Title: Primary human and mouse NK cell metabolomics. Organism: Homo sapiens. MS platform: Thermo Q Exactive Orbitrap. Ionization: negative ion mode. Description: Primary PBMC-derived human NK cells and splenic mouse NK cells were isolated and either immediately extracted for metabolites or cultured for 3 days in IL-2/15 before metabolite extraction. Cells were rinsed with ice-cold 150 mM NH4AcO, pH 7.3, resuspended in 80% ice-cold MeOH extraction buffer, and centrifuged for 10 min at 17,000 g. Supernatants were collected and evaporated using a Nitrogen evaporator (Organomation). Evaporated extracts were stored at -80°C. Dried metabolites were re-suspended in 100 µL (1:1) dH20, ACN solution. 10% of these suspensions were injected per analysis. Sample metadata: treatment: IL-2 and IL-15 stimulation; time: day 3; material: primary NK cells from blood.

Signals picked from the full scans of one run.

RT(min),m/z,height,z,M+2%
16.07,172.924,4.6e4,-,-
16.07,177.930,4.4e4,-,-
16.07,862.521,4.0e4,-,-
16.07,580.691,3.9e4,-,-
16.07,423.764,3.7e4,-,-
16.07,658.638,3.7e4,-,-
16.07,463.756,3.4e4,-,-
16.07,458.755,3.4e4,-,-
16.07,156.938,3.2e4,-,-
16.07,545.701,3.1e4,-,-
16.07,117.953,3.1e4,-,-
16.07,357.792,3.1e4,-,-
16.07,115.974,3.0e4,-,-
16.07,159.005,2.9e4,-,-
16.07,742.581,2.8e4,-,-
16.07,240.856,2.7e4,-,-
16.07,284.266,2.7e4,-,-
16.07,98.947,2.7e4,-,-
16.07,298.860,2.4e4,-,-
16.07,81.968,2.2e4,-,-
16.07,702.627,2.0e4,-,-
16.07,114.054,2.0e4,-,-
16.07,254.861,1.9e4,-,-
16.07,986.456,1.7e4,-,-
16.07,160.941,1.4e4,-,-
16.07,161.943,1.2e4,-,-
16.07,154.060,1.1e4,-,-
16.07,292.190,8.9e3,-,-
16.13,864.518,2.6e4,-,-
16.13,141.953,2.5e4,-,-
16.13,660.636,2.5e4,-,-
16.13,582.689,1.6e4,-,-
16.13,222.019,1.3e4,-,-
16.13,164.070,1.2e4,-,-
16.13,314.850,1.2e4,-,-
16.13,904.511,1.1e4,-,-
16.13,279.231,9.6e3,-,-
16.18,235.120,9.9e4,1,-
16.18,442.781,1.6e4,-,-
16.18,235.132,1.4e4,-,-
16.18,376.797,1.2e4,-,-
16.18,135.028,1.2e4,-,-
16.18,126.903,1.2e4,-,-
16.18,399.793,1.1e4,-,-
16.18,184.107,9.9e3,-,-
16.24,570.725,6.9e4,-,-
16.24,391.816,4.3e4,-,-
16.24,431.808,2.3e4,-,-
16.24,221.153,2.1e4,-,-
16.24,278.876,2.0e4,-,-
16.24,360.823,1.8e4,-,-
16.24,222.909,1.6e4,-,-
16.24,298.875,1.4e4,-,-
16.24,442.766,1.4e4,-,-
16.24,178.053,1.2e4,-,-
16.24,320.832,9.7e3,-,-
16.30,366.842,2.1e5,-,-
16.30,448.787,1.7e5,-,-
16.30,488.779,9.0e4,-,-
16.30,554.750,5.9e4,-,-
16.30,309.871,3.7e4,-,-
16.30,450.785,3.6e4,-,-
16.30,368.840,2.6e4,-,-
16.30,426.794,2.5e4,-,-
16.30,166.060,1.2e4,-,-
16.36,432.813,2.0e5,-,-
16.36,472.805,1.0e5,-,-
16.36,538.777,5.7e4,-,-
16.36,293.897,4.9e4,-,-
16.36,410.821,4.1e4,-,-
16.36,253.905,4.0e4,-,-
16.36,262.902,3.6e4,-,-
16.36,578.769,3.5e4,-,-
16.36,344.850,3.5e4,-,-
16.36,246.902,3.4e4,-,-
16.36,450.813,3.2e4,-,-
16.36,238.888,3.0e4,-,-
16.36,312.873,2.5e4,-,-
16.36,516.783,2.2e4,-,-
16.36,282.902,2.0e4,-,-
16.36,240.888,1.3e4,-,-
16.36,261.130,1.3e4,-,-
16.36,322.894,1.3e4,-,-
16.36,101.979,1.2e4,-,-
16.36,210.079,8.8e3,-,-
16.42,456.832,1.0e5,-,-
16.42,522.803,5.1e4,-,-
16.42,359.868,3.8e4,-,-
16.42,355.870,2.8e4,-,-
16.42,562.795,2.8e4,-,-
16.42,405.843,2.1e4,-,-
16.42,393.954,2.1e4,-,-
16.42,327.983,1.8e4,-,-
16.42,388.865,1.6e4,-,-
16.42,433.947,1.5e4,-,-
16.42,368.866,1.5e4,-,-
16.42,465.831,1.5e4,-,-
16.42,278.880,1.5e4,-,-
16.42,418.837,1.5e4,-,-
16.42,200.910,9.9e3,-,-
16.42,173.103,9.6e3,-,-
16.42,209.089,8.4e3,-,-
16.42,320.873,8.3e3,-,-
16.47,434.840,4.7e4,-,-
16.47,628.767,2.7e4,-,-
16.47,408.852,2.4e4,-,-
16.47,375.866,2.2e4,-,-
16.47,540.801,1.8e4,-,-
16.47,352.861,1.7e4,-,-
16.47,377.869,1.6e4,-,-
16.47,425.839,1.6e4,-,-
16.47,173.956,1.5e4,-,-
16.47,458.825,1.5e4,-,-
16.47,734.730,9.8e3,-,-
16.47,414.844,8.7e3,-,-
16.47,474.829,8.2e3,-,-
16.53,277.923,1.0e5,-,-
16.53,237.931,6.0e4,-,-
16.53,506.829,5.8e4,-,-
16.53,343.894,5.4e4,-,-
16.53,546.822,3.0e4,-,-
16.53,364.871,2.8e4,-,-
16.53,500.811,2.8e4,-,-
16.53,314.897,1.5e4,-,-
16.53,824.721,1.5e4,-,-
16.53,293.918,1.1e4,-,-
16.53,668.760,7.4e3,-,-
16.59,440.858,1.3e5,-,-
16.59,206.948,1.0e5,-,-
16.59,418.863,5.5e4,1,14
16.59,171.959,5.2e4,-,-
16.59,347.884,4.0e4,-,-
16.59,417.973,4.0e4,-,-
16.59,612.793,3.3e4,-,-
16.59,367.880,3.2e4,-,-
16.59,291.894,3.2e4,-,-
16.59,303.901,2.5e4,-,-
16.59,397.856,2.5e4,-,-
16.59,311.889,2.0e4,-,-
16.59,484.834,1.9e4,-,-
16.59,417.853,1.8e4,-,-
16.59,606.775,1.6e4,-,-
16.59,449.858,1.2e4,-,-
16.59,478.855,1.2e4,-,-
16.59,450.840,1.1e4,-,-
16.59,359.890,1.1e4,-,-
16.59,174.953,1.0e4,-,-
16.59,718.757,1.0e4,-,-
16.59,383.887,9.6e3,-,-
16.59,292.905,9.4e3,-,-
16.65,268.923,1.2e5,-,-
16.65,328.877,7.9e4,-,-
16.65,312.913,7.1e4,-,-
16.65,378.871,3.9e4,-,-
16.65,306.920,3.5e4,-,-
16.65,295.921,3.2e4,-,-
16.65,336.887,2.9e4,-,-
16.65,483.944,2.9e4,-,-
16.65,356.883,2.8e4,-,-
16.65,344.875,2.8e4,-,-
16.65,524.827,2.6e4,-,-
16.65,78.957,2.4e4,-,-
16.65,409.865,1.9e4,-,-
16.65,523.936,1.8e4,-,-
16.65,389.869,1.7e4,-,-
16.65,283.905,1.5e4,-,-
16.65,438.863,1.4e4,-,-
16.65,280.941,1.4e4,-,-
16.65,253.926,1.3e4,-,-
16.65,436.842,1.3e4,-,-
16.65,230.935,1.1e4,-,-
16.65,590.799,1.1e4,-,-
16.65,220.917,1.1e4,-,-
16.65,412.884,1.0e4,-,-
16.65,272.921,1.0e4,-,-
16.65,459.838,1.0e4,-,-
16.65,250.919,9.9e3,-,-
16.71,172.956,1.4e5,-,-
16.71,312.900,8.4e4,1,-
16.71,394.848,6.4e4,-,-
16.71,352.892,5.8e4,1,16
16.71,377.981,5.4e4,-,-
16.71,372.891,3.1e4,-,-
16.71,240.949,2.8e4,-,-
16.71,458.856,1.9e4,-,-
16.71,589.908,1.8e4,-,-
16.71,333.878,1.6e4,-,-
16.71,74.995,1.5e4,-,-
16.71,370.871,1.5e4,-,-
16.71,311.167,1.3e4,-,-
16.71,629.900,1.2e4,-,-
16.71,488.827,1.2e4,-,-
16.71,346.912,9.8e3,-,-
16.71,224.946,9.1e3,-,-
16.71,401.885,8.0e3,-,-
16.71,230.985,7.0e3,-,-
16.76,286.921,4.4e4,-,-
16.76,229.934,2.2e4,-,-
16.76,361.893,2.0e4,-,-
16.76,304.899,1.9e4,-,-
16.76,288.885,1.6e4,-,-
16.76,332.899,1.6e4,-,-
16.76,370.859,8.3e3,-,-
16.76,501.942,6.6e3,-,-
16.82,224.914,2.8e4,-,-
16.82,264.907,1.7e4,-,-
16.82,224.905,1.6e4,-,-
16.82,321.010,1.5e4,-,-
16.82,353.874,1.2e4,-,-
16.82,198.935,1.0e4,-,-
16.82,386.859,1.0e4,-,-
16.82,306.896,7.7e3,-,-
16.88,246.928,1.6e5,1,15
16.88,146.964,3.8e4,-,-
16.88,286.889,1.2e4,-,-
16.88,325.890,8.2e3,-,-
16.88,110.938,8.2e3,-,-
16.88,368.881,7.7e3,-,-
16.88,110.034,7.1e3,-,-
16.88,442.830,7.0e3,-,-
16.94,300.893,1.5e4,-,-
16.94,406.878,1.1e4,-,-
16.94,264.898,9.2e3,-,-
16.94,360.886,6.5e3,-,-
17.06,156.907,6.3e4,1,34
17.06,160.908,2.0e4,-,-
17.06,158.942,1.3e4,-,-
17.06,280.896,1.1e4,-,-
17.06,155.945,1.0e4,-,-
17.06,134.016,7.6e3,-,-
17.12,232.923,1.4e4,-,-
17.12,366.886,1.3e4,-,-
17.12,129.037,7.5e3,-,-
17.17,247.910,1.3e4,-,-
17.17,135.893,7.0e3,-,-
17.23,118.950,8.9e3,-,-
17.23,180.925,6.7e3,-,-
17.23,177.090,6.4e3,-,-
17.29,206.936,2.7e4,-,-
17.29,280.871,7.4e3,-,-
17.29,156.954,6.7e3,-,-
17.35,271.907,2.4e4,-,-
17.35,229.949,1.6e4,-,-
17.35,116.923,7.6e3,-,-
17.40,337.878,1.6e4,-,-
17.40,207.137,7.5e3,-,-
17.46,222.913,1.3e5,-,-
17.46,94.982,7.5e3,-,-
17.46,274.879,7.1e3,-,-
17.52,189.957,3.9e4,-,-
17.52,108.020,6.6e3,-,-
17.57,262.906,8.7e4,-,-
17.57,342.871,2.1e4,-,-
17.57,158.933,1.3e4,-,-
17.57,115.919,7.6e3,-,-
17.57,208.933,7.2e3,-,-
17.63,482.823,1.4e4,-,-
17.63,412.847,1.3e4,-,-
17.63,166.045,1.3e4,-,-
17.69,448.834,1.8e4,-,-
17.69,116.922,1.4e4,-,-
17.69,235.132,8.2e3,-,-
17.69,205.158,6.7e3,-,-
17.69,84.008,6.1e3,-,-
17.80,231.914,1.8e4,-,-
17.80,205.934,1.4e4,-,-
17.80,120.044,6.1e3,-,-
17.92,238.869,3.0e4,-,-
17.92,194.897,7.4e3,-,-
17.92,320.895,6.6e3,-,-
17.97,272.882,8.3e4,-,-
17.97,99.924,8.2e4,-,-
17.97,192.910,6.6e4,-,-
17.97,240.869,4.8e4,-,-
17.97,176.894,2.7e4,-,-
17.97,182.954,2.4e4,-,-
17.97,156.893,1.5e4,-,-
17.97,194.895,9.2e3,-,-
17.97,166.064,7.4e3,-,-
17.97,155.045,6.5e3,-,-
18.03,195.904,1.9e5,1,3
18.03,300.915,2.2e4,-,-
18.03,239.870,1.9e4,-,-
18.03,273.882,1.8e4,-,-
18.03,269.247,8.7e3,-,-
18.03,194.081,7.1e3,-,-
18.03,122.032,6.0e3,-,-
18.09,234.871,2.7e4,-,-
18.09,100.924,1.1e4,-,-
18.09,115.919,8.4e3,-,-
18.09,198.922,6.1e3,-,-
18.09,224.081,5.8e3,-,-
18.14,114.932,1.1e5,-,-
18.14,196.902,4.5e4,-,-
18.14,236.869,1.8e4,-,-
18.14,118.931,1.7e4,-,-
18.14,264.036,5.5e3,-,-
18.14,150.936,5.4e3,-,-
18.14,501.942,5.2e3,-,-
18.20,83.993,6.5e3,-,-
18.26,118.925,5.8e4,-,-
18.26,279.231,8.8e3,-,-
18.26,155.958,8.6e3,-,-
18.26,184.060,7.0e3,-,-
18.26,129.037,6.4e3,-,-
18.26,159.101,5.5e3,-,-
18.31,134.912,1.0e4,-,-
18.31,194.912,8.4e3,-,-
18.31,108.933,5.8e3,-,-
18.37,162.892,2.7e4,-,-
18.37,116.930,1.4e4,-,-
18.37,156.919,1.2e4,-,-
18.37,100.971,9.0e3,-,-
18.37,105.934,8.9e3,-,-
18.37,264.898,6.9e3,-,-
18.43,138.909,2.3e4,-,-
18.43,244.873,1.8e4,-,-
18.43,227.914,8.3e3,-,-
18.43,235.903,6.8e3,-,-
18.49,133.013,1.5e5,-,-
18.49,115.002,4.5e4,-,-
18.49,160.891,1.8e4,-,-
18.49,116.923,1.8e4,-,-
18.49,159.892,1.7e4,-,-
18.49,158.891,1.0e4,-,-
18.49,164.894,9.5e3,-,-
18.49,398.839,8.0e3,-,-
18.49,200.910,6.0e3,-,-
18.55,316.891,2.7e4,-,-
18.55,116.931,1.6e4,-,-
18.55,101.979,1.0e4,-,-
18.55,290.901,9.2e3,-,-
18.55,284.866,9.0e3,-,-
18.55,135.028,8.6e3,-,-
18.55,161.912,7.5e3,-,-
18.55,278.880,7.3e3,-,-
18.61,266.928,4.6e4,-,-
18.61,120.995,4.2e4,-,-
18.61,416.851,1.1e4,-,-
18.61,165.942,8.1e3,-,-
18.61,189.941,7.4e3,-,-
18.61,442.829,7.3e3,-,-
18.61,262.144,7.2e3,-,-
18.61,344.875,6.9e3,-,-
18.61,341.866,6.4e3,-,-
18.61,292.906,6.3e3,-,-
18.67,161.892,9.8e3,-,-
18.67,438.862,6.8e3,-,-
18.67,215.054,5.6e3,-,-
18.72,340.907,1.0e4,-,-
18.72,355.876,8.6e3,-,-
18.72,209.089,7.9e3,-,-
18.72,129.999,5.6e3,-,-
18.78,382.863,2.7e4,-,-
18.84,406.879,8.2e3,-,-
18.84,94.982,7.2e3,-,-
18.89,118.940,1.9e4,-,-
18.89,198.922,6.1e3,-,-
18.89,126.029,5.7e3,-,-
19.01,216.123,9.2e3,-,-
19.01,127.941,5.4e3,-,-
19.07,84.008,6.7e3,-,-
19.13,274.936,8.3e3,-,-
19.13,396.844,8.2e3,-,-
19.13,269.247,6.2e3,-,-
19.18,166.047,8.2e3,-,-
19.18,158.907,7.0e3,-,-
19.24,276.925,6.6e3,-,-
19.24,134.980,5.3e3,-,-
19.30,276.900,4.2e4,-,-
19.30,144.914,6.9e3,-,-
19.30,406.866,6.3e3,-,-
19.30,296.907,6.1e3,-,-
19.30,108.020,5.6e3,-,-
19.30,173.976,5.4e3,-,-
19.35,436.824,7.4e3,-,-
19.35,226.180,6.7e3,-,-
19.41,96.958,4.5e4,-,-
19.41,194.913,7.3e3,-,-
19.41,260.128,5.8e3,-,-
19.41,197.901,5.3e3,-,-
19.47,224.081,5.6e3,-,-
19.52,143.914,5.3e4,-,-
19.52,180.032,7.1e3,-,-
19.52,165.942,6.9e3,-,-
19.52,406.879,6.8e3,-,-
19.52,320.895,6.7e3,-,-
19.52,184.060,6.3e3,-,-
19.52,297.045,6.1e3,-,-
19.58,134.893,6.7e4,-,-
19.58,116.923,1.5e4,-,-
19.58,322.861,8.1e3,-,-
19.58,94.007,6.1e3,-,-
19.58,115.050,6.0e3,-,-
19.58,506.827,5.9e3,-,-
19.58,111.055,5.1e3,-,-
19.64,136.890,2.4e4,-,-
19.64,398.839,6.1e3,-,-
19.69,135.893,8.5e3,-,-
19.69,83.993,7.5e3,-,-
